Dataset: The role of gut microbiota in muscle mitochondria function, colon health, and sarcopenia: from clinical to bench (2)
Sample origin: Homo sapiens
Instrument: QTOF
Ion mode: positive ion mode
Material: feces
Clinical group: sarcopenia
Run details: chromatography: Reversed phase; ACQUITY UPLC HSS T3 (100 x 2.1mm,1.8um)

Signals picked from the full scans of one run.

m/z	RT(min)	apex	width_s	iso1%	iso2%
449.148	2.26	4.6e2	2	-	-
56.966	2.26	3.0e2	20	-	-
261.128	2.26	2.8e2	2	-	-
160.133	2.26	2.5e2	4	-	-
201.047	2.27	7.6e2	4	-	-
69.994	2.27	5.3e2	51	-	-
334.196	2.27	5.0e2	4	-	-
168.066	2.27	3.9e2	3	-	-
474.172	2.27	3.5e2	2	-	-
132.958	2.27	3.5e2	18	-	-
139.075	2.27	3.5e2	9	-	-
126.998	2.27	3.2e2	12	-	-
447.215	2.28	1.1e3	4	24	-
225.100	2.28	8.1e2	3	-	-
159.993	2.28	4.9e2	56	-	-
616.285	2.28	3.2e2	8	-	-
199.095	2.29	3.8e2	15	-	-
246.113	2.29	3.4e2	2	-	-
141.006	2.29	2.6e2	6	-	-
308.233	2.30	9.8e2	2	-	-
182.079	2.30	5.7e2	2	-	-
177.948	2.30	5.1e2	87	-	-
90.056	2.30	3.9e2	2	-	-
142.086	2.30	3.7e2	3	-	-
338.206	2.31	1.4e3	3	-	-
615.282	2.31	1.3e3	11	-	-
103.054	2.31	1.2e3	4	-	-
270.154	2.31	1.2e3	3	-	-
138.092	2.31	9.7e2	3	-	-
181.097	2.31	8.8e2	3	-	-
291.082	2.31	6.9e2	2	-	-
169.007	2.31	5.3e2	2	-	-
241.026	2.31	5.2e2	2	-	-
127.075	2.31	3.6e2	12	-	-
143.024	2.31	3.1e2	2	-	-
272.936	2.31	2.9e2	3	-	-
170.996	2.31	2.9e2	2	-	-
262.981	2.31	2.8e2	7	-	-
216.102	2.31	4.0e2	3	-	-
111.984	2.31	2.9e2	6	-	-
